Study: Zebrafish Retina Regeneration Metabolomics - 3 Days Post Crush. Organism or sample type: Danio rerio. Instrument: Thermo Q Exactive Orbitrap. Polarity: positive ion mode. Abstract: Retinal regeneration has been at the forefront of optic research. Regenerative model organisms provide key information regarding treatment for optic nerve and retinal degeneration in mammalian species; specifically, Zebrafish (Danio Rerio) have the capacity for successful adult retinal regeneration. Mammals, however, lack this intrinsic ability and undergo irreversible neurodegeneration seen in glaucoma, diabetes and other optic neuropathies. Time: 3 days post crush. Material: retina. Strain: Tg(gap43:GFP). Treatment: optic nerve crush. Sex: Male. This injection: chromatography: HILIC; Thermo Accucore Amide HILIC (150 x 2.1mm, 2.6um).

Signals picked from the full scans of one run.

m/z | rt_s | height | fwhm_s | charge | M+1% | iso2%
153.066 | 98 | 1.8e5 | 27 | - | - | -
168.111 | 99 | 2.4e5 | 28 | - | - | -
252.109 | 100 | 7.0e5 | 41 | 1 | 14 | -
432.280 | 100 | 1.7e5 | 16 | - | - | -
172.106 | 101 | 3.7e5 | 37 | - | - | -
236.099 | 101 | 2.0e5 | 17 | - | - | -
139.050 | 102 | 3.0e5 | 20 | - | - | -
126.066 | 102 | 2.9e5 | 43 | - | - | -
138.091 | 103 | 1.4e6 | 12 | 1 | 10 | -
204.123 | 103 | 1.9e5 | 32 | - | - | -
212.053 | 103 | 1.4e5 | 15 | - | - | -
158.081 | 104 | 6.1e5 | 22 | - | - | -
273.189 | 104 | 2.4e5 | 21 | - | - | -
212.072 | 104 | 1.9e5 | 12 | - | - | -
124.097 | 104 | 1.5e5 | 30 | - | - | -
180.102 | 105 | 2.8e6 | 21 | 1 | 12 | -
180.088 | 105 | 1.2e6 | 28 | 1 | 8 | -
100.076 | 105 | 9.1e5 | 7 | - | - | -
120.081 | 105 | 7.7e5 | 22 | - | - | -
139.054 | 105 | 5.3e5 | 18 | - | - | -
190.071 | 105 | 2.0e5 | 14 | - | - | -
188.164 | 105 | 1.5e5 | 18 | - | - | -
375.129 | 105 | 1.5e5 | 17 | - | - | -
108.081 | 107 | 2.4e6 | 10 | - | - | -
272.185 | 107 | 1.4e6 | 24 | - | - | -
79.019 | 107 | 4.3e5 | 6 | - | - | -
116.071 | 107 | 3.5e5 | 50 | - | - | -
155.081 | 107 | 1.6e5 | 28 | - | - | -
128.028 | 108 | 1.4e5 | 44 | - | - | -
228.047 | 108 | 1.4e5 | 22 | - | - | -
247.042 | 110 | 5.4e5 | 47 | - | - | -
195.051 | 110 | 2.3e5 | 20 | - | - | -
228.102 | 110 | 1.6e5 | 19 | - | - | -
244.227 | 110 | 1.3e5 | 34 | - | - | -
208.133 | 111 | 3.2e5 | 22 | - | - | -
193.097 | 111 | 3.1e5 | 8 | - | - | -
476.306 | 111 | 1.2e5 | 20 | - | - | -
139.123 | 111 | 1.2e5 | 54 | - | - | -
185.082 | 113 | 1.1e6 | 18 | - | - | -
239.089 | 114 | 2.6e5 | 43 | - | - | -
75.045 | 114 | 1.9e5 | 14 | - | - | -
259.201 | 114 | 1.8e5 | 25 | - | - | -
318.047 | 114 | 1.5e5 | 15 | - | - | -
338.341 | 115 | 4.1e5 | 79 | - | - | -
334.159 | 115 | 2.8e5 | 26 | - | - | -
356.141 | 115 | 1.3e5 | 29 | - | - | -
214.073 | 116 | 1.9e6 | 13 | 1 | 8 | 28
222.170 | 116 | 1.3e6 | 27 | - | - | -
315.103 | 116 | 8.7e5 | 13 | 1 | 11 | -
157.067 | 116 | 8.5e5 | 13 | - | - | -
314.106 | 116 | 4.1e5 | 13 | - | - | -
314.088 | 116 | 4.0e5 | 17 | - | - | -
319.043 | 116 | 3.0e5 | 15 | - | - | -
118.067 | 116 | 2.8e5 | 15 | - | - | -
313.091 | 116 | 2.2e5 | 16 | - | - | -
156.070 | 116 | 2.1e5 | 14 | - | - | -
324.109 | 116 | 2.1e5 | 21 | - | - | -
174.081 | 116 | 1.4e5 | 12 | - | - | -
310.147 | 117 | 1.7e6 | 15 | 1 | 10 | -
192.091 | 117 | 1.5e6 | 13 | - | - | -
293.121 | 117 | 7.5e5 | 15 | 1 | 13 | -
101.041 | 117 | 7.0e5 | 13 | - | - | -
175.077 | 117 | 6.0e5 | 13 | - | - | -
237.051 | 117 | 4.4e5 | 13 | - | - | -
233.080 | 117 | 4.3e5 | 13 | - | - | -
231.044 | 117 | 3.5e5 | 13 | - | - | -
292.124 | 117 | 3.4e5 | 15 | - | - | -
127.056 | 117 | 2.9e5 | 13 | - | - | -
100.044 | 117 | 1.9e5 | 12 | - | - | -
119.051 | 117 | 1.5e5 | 10 | - | - | -
186.085 | 117 | 1.5e5 | 17 | - | - | -
308.154 | 117 | 1.2e5 | 15 | - | - | -
209.118 | 118 | 1.3e6 | 13 | 1 | 8 | 32
309.151 | 118 | 8.1e5 | 14 | 1 | 10 | 22
139.050 | 118 | 3.6e5 | 15 | - | - | -
80.028 | 118 | 2.0e5 | 20 | - | - | -
214.051 | 118 | 1.3e5 | 32 | - | - | -
186.149 | 119 | 3.6e5 | 22 | - | - | -
238.145 | 119 | 2.1e5 | 10 | - | - | -
287.143 | 119 | 1.8e5 | 7 | - | - | -
149.081 | 119 | 1.4e5 | 24 | - | - | -
219.084 | 119 | 1.3e5 | 18 | - | - | -
192.069 | 120 | 9.0e5 | 34 | 1 | 15 | -
193.097 | 120 | 8.6e5 | 24 | 1 | 13 | -
259.076 | 120 | 2.1e5 | 15 | - | - | -
241.066 | 120 | 1.8e5 | 15 | - | - | -
314.146 | 120 | 1.4e5 | 99 | - | - | -
184.170 | 120 | 1.4e5 | 26 | - | - | -
254.121 | 120 | 1.3e5 | 19 | - | - | -
145.067 | 120 | 1.2e5 | 14 | - | - | -
136.022 | 121 | 1.2e6 | 64 | - | - | -
144.066 | 121 | 6.0e5 | 38 | - | - | -
136.059 | 121 | 2.5e5 | 8 | - | - | -
287.141 | 121 | 2.3e5 | 18 | - | - | -
176.093 | 121 | 1.9e5 | 13 | - | - | -
201.074 | 121 | 1.8e5 | 17 | - | - | -
253.093 | 121 | 1.6e5 | 23 | - | - | -
198.160 | 121 | 1.5e5 | 27 | - | - | -
414.121 | 121 | 1.4e5 | 15 | - | - | -
410.180 | 121 | 1.3e5 | 13 | - | - | -
